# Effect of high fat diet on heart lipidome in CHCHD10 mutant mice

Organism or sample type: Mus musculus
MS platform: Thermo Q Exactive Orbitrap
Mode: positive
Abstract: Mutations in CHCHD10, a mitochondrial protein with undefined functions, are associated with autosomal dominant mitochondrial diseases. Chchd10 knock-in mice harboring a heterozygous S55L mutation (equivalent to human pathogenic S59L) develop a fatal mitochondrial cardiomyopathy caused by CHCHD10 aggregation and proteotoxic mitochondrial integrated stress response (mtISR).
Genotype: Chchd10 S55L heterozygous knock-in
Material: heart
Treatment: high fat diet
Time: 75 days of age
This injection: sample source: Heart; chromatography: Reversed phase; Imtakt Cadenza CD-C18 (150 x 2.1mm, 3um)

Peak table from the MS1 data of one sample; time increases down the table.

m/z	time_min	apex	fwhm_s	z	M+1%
411.182	8.39	4.9e5	10	1	24
361.167	8.39	4.1e5	10	1	20
929.406	8.39	4.0e5	7	-	-
418.216	8.39	3.4e5	8	1	27
429.154	8.39	3.1e5	8	1	21
349.211	8.39	2.7e5	10	1	24
640.499	8.41	7.8e5	8	1	39
958.457	8.41	3.1e5	10	1	65
822.593	8.47	5.5e5	10	1	41
494.405	8.47	5.2e5	8	1	28
386.325	8.49	1.6e6	12	1	20
757.648	8.49	5.5e5	8	1	50
448.296	8.49	4.8e5	10	1	22
504.285	8.49	3.1e5	10	1	28
953.633	8.49	2.7e5	7	1	39
488.311	8.51	3.7e6	10	1	26
510.293	8.51	1.4e6	11	1	24
931.650	8.51	3.5e5	7	1	54
596.473	8.59	6.8e5	9	1	33
520.421	8.63	4.2e6	9	1	31
503.394	8.63	2.8e5	9	1	37
496.340	8.65	7.9e5	14	1	25
778.568	8.68	2.7e5	11	1	50
326.378	8.70	1.7e6	14	1	23
468.346	8.74	5.6e5	9	1	25
546.354	8.76	1.6e6	10	1	30
312.363	8.76	1.3e6	11	1	23
628.195	8.76	7.3e5	11	1	57
362.303	8.76	3.6e5	7	1	24
790.560	8.76	2.9e5	12	1	45
408.309	8.78	2.0e6	7	1	24
508.437	8.78	1.3e6	10	1	32
424.282	8.78	9.7e5	7	1	26
394.217	8.78	5.8e5	12	1	31
431.384	8.78	5.7e5	15	1	28
430.364	8.78	3.6e5	10	1	27
266.173	8.78	2.7e5	7	-	-
523.361	8.80	6.3e5	7	-	-
337.167	8.80	5.5e5	12	1	18
552.447	8.80	4.8e5	9	1	36
405.155	8.80	3.2e5	11	1	21
539.350	8.84	3.7e6	9	1	30
517.368	8.84	2.7e6	9	1	30
387.304	8.84	1.8e6	9	1	23
552.403	8.84	7.5e5	13	1	38
555.323	8.84	5.9e5	9	1	29
968.228	8.84	3.9e5	7	1	37
476.395	8.86	1.6e6	10	1	30
459.368	8.86	5.7e5	9	1	27
499.357	8.86	5.2e5	9	1	31
481.350	8.86	3.9e5	10	1	31
309.279	8.86	3.5e5	10	-	-
830.621	8.88	3.4e5	10	1	48
500.431	8.90	3.7e5	11	1	35
718.502	8.94	3.0e5	10	1	41
543.384	8.96	4.0e6	9	1	32
413.320	8.96	2.4e6	9	1	26
588.442	8.96	3.8e5	9	1	30
565.365	8.98	5.5e6	10	1	32
581.339	8.98	1.2e6	10	1	31
508.422	9.00	2.8e5	10	1	31
786.596	9.05	5.5e5	10	1	46
470.421	9.09	4.6e5	11	1	28
432.369	9.11	5.1e5	10	1	27
309.279	9.11	5.0e5	10	1	21
574.385	9.17	5.5e5	10	1	32
578.419	9.17	3.2e5	11	1	35
925.521	9.21	1.9e6	10	1	51
742.568	9.21	8.5e5	9	1	38
337.274	9.21	5.8e5	10	1	21
969.485	9.21	4.8e5	10	1	53
947.503	9.23	1.1e6	10	1	52
942.548	9.23	3.5e5	10	1	52
591.381	9.27	1.1e6	10	1	34
439.336	9.27	5.1e5	10	1	27
569.399	9.30	1.0e6	10	1	36
511.284	9.32	3.0e5	10	1	32
470.421	9.38	6.3e5	11	1	32
698.542	9.40	1.1e6	10	1	39
393.298	9.40	4.6e5	35	1	25
969.485	9.50	3.9e5	11	1	51
942.548	9.50	2.7e5	11	1	48
328.321	9.52	3.1e6	10	1	21
925.521	9.52	1.4e6	11	1	51
947.503	9.52	9.1e5	11	1	51
569.436	9.52	6.9e5	9	1	44
350.303	9.52	3.2e5	10	1	24
604.473	9.52	3.0e5	10	1	48
632.506	9.52	2.7e5	9	1	45
907.511	9.52	2.7e5	11	1	52
368.425	9.55	7.5e5	16	1	27
510.356	9.59	4.5e5	10	1	26
654.516	9.61	1.2e6	10	1	36
342.373	9.61	6.8e5	16	1	24
679.412	9.76	5.8e5	11	1	37
653.397	9.80	5.3e5	13	1	35
925.521	9.82	1.6e6	10	1	51
947.503	9.82	1.1e6	10	1	51
907.511	9.82	5.2e5	11	1	49
969.485	9.82	4.8e5	13	1	56
610.489	9.86	1.2e6	10	1	37
284.295	10.07	2.7e5	13	1	18
566.463	10.09	8.7e5	10	1	34
565.365	10.11	3.5e5	11	1	33
310.310	10.15	1.3e6	10	1	23
591.381	10.15	9.1e5	11	1	35
569.399	10.15	8.2e5	10	1	36
439.335	10.15	4.7e5	9	1	28
674.476	10.17	2.8e5	10	1	41
538.424	10.22	4.3e5	12	1	29
996.260	10.22	3.2e5	9	1	30
510.452	10.30	2.1e6	12	1	34
702.214	10.34	5.3e5	14	1	67
484.436	10.36	3.9e6	11	1	31
774.564	10.36	8.1e5	11	1	48
822.564	10.36	3.5e5	24	1	48
522.437	10.38	6.1e5	10	1	32
800.580	10.38	4.9e5	16	1	49
796.547	10.38	3.0e5	11	1	56
380.209	10.38	2.8e5	12	1	24
786.601	10.42	3.1e5	25	1	52
818.590	10.44	4.8e5	14	1	46
494.361	10.48	6.8e5	11	1	29
672.505	10.48	2.8e5	12	1	45
949.518	10.50	2.8e5	15	1	54
336.326	10.53	9.6e5	10	1	23
927.536	10.53	4.6e5	15	1	52
478.410	10.67	2.7e5	11	1	30
354.409	10.69	4.6e6	16	1	27
391.284	10.69	1.0e6	57	1	26
413.266	10.69	4.8e5	17	1	25
340.394	10.71	2.9e6	14	1	26
786.601	10.73	5.3e5	7	1	50
524.371	10.73	4.6e5	6	1	27
326.378	10.86	3.1e5	12	1	26
567.380	10.88	2.1e6	11	1	32
545.398	10.88	1.4e6	10	1	32
415.335	10.88	8.0e5	10	1	24
583.354	10.88	4.3e5	11	1	32
593.396	10.90	4.1e6	11	1	35
571.414	10.90	2.9e6	11	1	37
441.351	10.90	1.5e6	11	1	26
609.370	10.90	8.2e5	11	1	36
553.403	10.90	4.1e5	10	1	35
616.472	10.90	3.2e5	11	1	39
416.373	10.96	2.8e5	16	1	31
393.298	10.98	6.6e5	19	1	25
580.434	11.25	7.1e5	13	1	34
473.318	11.27	1.7e6	10	1	30
619.412	11.27	5.0e5	11	1	37
574.439	11.27	4.9e5	11	1	41
597.430	11.27	3.3e5	10	1	36
518.376	11.29	2.9e5	10	1	33
411.344	11.40	4.2e5	11	1	26
786.601	11.42	1.0e6	7	1	49
788.615	11.42	5.0e5	7	1	42
810.600	11.42	4.6e5	7	1	56
498.452	11.44	3.1e5	11	1	32
836.544	11.46	5.8e5	14	1	52
841.499	11.46	3.7e5	12	1	51
599.503	11.48	5.1e5	12	1	41
925.520	11.50	3.0e6	12	1	50
947.502	11.50	1.4e6	12	1	52
942.547	11.50	6.6e5	12	1	49
969.484	11.50	5.9e5	12	1	50
726.507	11.50	3.0e5	12	1	46
370.404	11.92	1.4e6	19	1	25
812.544	11.94	2.9e5	12	1	56
856.512	11.96	8.6e5	12	1	55
818.590	12.15	3.0e5	16	-	-
776.232	12.17	4.0e5	15	1	76
702.507	12.23	4.4e5	13	1	41
300.272	12.23	3.3e5	11	1	20
815.480	12.29	8.6e5	12	1	46
753.504	12.29	3.0e5	12	1	44
788.543	12.31	2.4e6	11	1	48
337.273	12.31	2.2e6	11	1	24
793.498	12.31	2.1e6	11	1	44
771.516	12.31	1.2e6	11	1	47
809.467	12.31	3.2e5	12	1	45
802.594	12.41	7.7e5	12	1	51
321.315	12.47	2.2e6	10	1	23
303.304	12.47	3.9e5	11	1	26
360.323	12.49	7.1e5	11	1	27
312.326	12.53	3.0e5	13	1	25
832.511	12.55	1.5e6	12	1	51
854.493	12.55	4.5e5	13	1	50
512.467	12.57	9.4e5	13	-	-
513.470	12.64	3.3e5	15	1	23
612.163	12.68	3.1e5	17	1	51
828.553	12.70	3.1e6	20	1	54
419.315	12.70	5.9e5	48	-	-
818.590	12.70	4.0e5	23	1	61
826.595	12.72	7.9e5	10	1	53
800.579	12.72	6.0e5	11	1	47
900.559	12.74	6.2e5	11	1	50
905.514	12.74	4.5e5	11	1	53
623.503	12.74	4.2e5	11	1	41
798.564	12.74	2.8e5	11	1	50
858.527	12.74	2.7e5	14	-	-
